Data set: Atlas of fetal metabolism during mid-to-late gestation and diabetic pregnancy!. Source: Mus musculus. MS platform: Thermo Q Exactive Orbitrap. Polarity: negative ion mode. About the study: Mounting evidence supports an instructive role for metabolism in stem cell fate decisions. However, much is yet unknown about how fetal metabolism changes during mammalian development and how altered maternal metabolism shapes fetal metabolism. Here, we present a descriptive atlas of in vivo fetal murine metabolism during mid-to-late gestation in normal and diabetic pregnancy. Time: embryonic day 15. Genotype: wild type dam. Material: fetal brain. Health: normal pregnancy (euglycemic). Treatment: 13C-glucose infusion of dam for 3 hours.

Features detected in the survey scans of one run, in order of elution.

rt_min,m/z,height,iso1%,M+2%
13.92,94.9916,2.8e5,-,-
14.04,128.9955,3.3e5,-,-
14.28,318.8571,5.2e5,-,-
14.63,94.9916,3.8e5,-,-
14.99,94.9793,1.6e6,-,-
15.17,116.9271,4.6e5,-,-
15.22,94.9793,1.6e6,-,-
15.29,94.9916,4.5e5,-,-
15.34,94.9792,1.7e6,-,-
15.75,94.9916,4.9e5,-,-
16.34,94.9916,5.6e5,-,-
16.40,94.9792,1.6e6,-,-
16.63,250.9470,2.7e5,-,-
17.27,94.9916,6.3e5,-,-
17.79,100.9842,1.3e6,-,-
18.07,100.9841,8.8e6,-,-
18.24,400.8666,2.0e6,5,2
18.24,347.8847,8.6e5,5,-
18.24,367.8809,8.2e5,7,-
18.24,612.7945,6.6e5,7,3
18.24,440.8590,4.9e5,6,-
18.24,824.7231,4.7e5,12,4
18.24,506.8304,4.3e5,6,-
18.24,718.7587,3.8e5,9,-
18.24,930.6871,2.7e5,10,-
18.30,100.9841,1.4e7,1,1
18.30,122.9661,1.1e7,1,1
18.30,188.9381,6.5e6,2,1
18.30,228.9309,3.9e6,2,1
18.30,184.9666,3.7e6,2,2
18.30,140.9767,3.3e6,1,1
18.30,144.9740,2.6e6,2,2
18.30,206.9488,2.1e6,2,1
18.30,162.9588,2.0e6,-,-
18.30,294.9027,1.8e6,3,1
18.30,334.8952,1.4e6,3,2
18.30,312.9134,5.7e5,3,-
18.30,272.9211,4.2e5,-,-
18.30,171.9591,4.2e5,-,-
18.30,80.0103,3.4e5,-,-
18.30,145.9821,2.8e5,-,-
18.35,166.9561,4.1e6,3,1
18.42,355.8719,2.6e5,-,-
18.47,416.8407,5.5e5,-,-
18.47,350.8691,3.8e5,-,-
18.53,160.9480,1.7e6,-,-
18.53,72.9683,1.2e6,-,-
18.53,244.9050,1.0e6,-,-
18.53,310.8767,6.1e5,-,-
18.53,432.8144,3.7e5,-,-
18.59,116.9581,9.4e6,-,-
18.59,138.9400,4.8e6,-,-
18.59,204.9122,2.6e6,2,6
18.59,139.9741,7.3e5,-,-
18.59,326.8505,4.2e5,-,-
18.59,448.7884,2.7e5,-,-
18.65,94.9791,1.7e6,-,-
18.65,154.9140,1.7e6,-,-
18.65,260.8791,8.0e5,-,-
18.65,304.8687,2.7e5,-,-
18.70,182.9301,2.9e6,3,7
18.70,200.9407,1.2e6,3,8
18.70,156.9506,7.0e5,-,-
18.70,342.8243,4.1e5,-,-
18.76,140.9381,3.4e5,-,-
18.81,220.8862,5.2e6,2,14
18.81,74.9664,5.9e5,-,-
18.81,116.9439,3.3e5,-,-
18.81,116.9913,3.2e5,-,-
18.87,116.9581,3.2e7,1,7
18.87,160.9480,1.2e7,2,7
18.87,198.9041,1.1e7,2,14
18.87,236.8602,9.4e6,3,22
18.87,72.9683,8.0e6,-,-
18.87,154.9141,6.9e6,1,14
18.87,139.9741,2.5e6,-,-
18.87,95.9842,2.2e6,-,-
18.87,336.8165,2.1e6,4,25
18.87,216.9147,1.9e6,2,14
18.87,298.8607,1.6e6,4,20
18.87,260.9049,1.4e6,4,15
18.87,276.8528,1.4e6,2,20
18.87,292.8269,1.1e6,3,30
18.87,320.8424,1.1e6,4,20
18.87,254.8709,7.6e5,-,-
18.87,358.7984,6.8e5,-,-
18.87,172.9247,5.9e5,-,-
18.87,374.7721,5.4e5,-,-
18.87,398.8165,4.3e5,7,27
18.87,420.7987,4.0e5,5,24
18.87,282.8868,3.7e5,-,-
18.93,436.7723,6.6e5,4,41
18.93,116.9444,3.5e5,-,-
18.93,116.9239,3.0e5,-,-
18.99,72.9683,7.6e6,-,-
19.05,116.9924,2.7e5,-,-
19.22,75.0073,2.7e5,-,-
19.45,94.9792,1.7e6,-,-
19.80,94.9916,6.3e5,-,-
20.03,100.9842,5.7e5,1,-
20.03,204.9122,2.9e5,-,-
20.91,94.9793,1.3e6,-,-
21.15,94.9916,7.2e5,-,-
21.21,250.9470,2.6e5,-,-
21.26,172.9691,2.6e5,-,-
21.38,94.9792,1.3e6,-,-
21.61,94.9916,7.1e5,-,-
22.25,94.9916,7.2e5,-,-
22.59,94.9792,1.3e6,-,-
22.76,116.9271,5.7e5,-,-
22.82,283.2635,7.5e5,18,2
22.82,194.9047,4.5e5,-,-
22.88,94.9791,2.4e6,-,-
22.88,172.9567,1.2e6,-,-
22.88,311.1679,2.8e5,20,4
22.88,325.1833,2.6e5,20,4
22.99,170.9956,2.7e5,4,5
23.04,135.9436,4.8e5,-,-
23.10,94.9791,2.4e6,-,-
23.15,94.9915,4.2e5,-,-
23.45,94.9791,2.4e6,-,-
23.69,137.9391,3.2e5,3,15
23.81,135.9436,9.1e5,-,-
23.87,137.9391,3.5e5,-,-
23.99,94.9791,2.3e6,-,-
26.14,100.9841,2.8e5,-,-
27.09,100.9842,3.1e5,-,-
27.68,100.9841,3.2e5,-,-
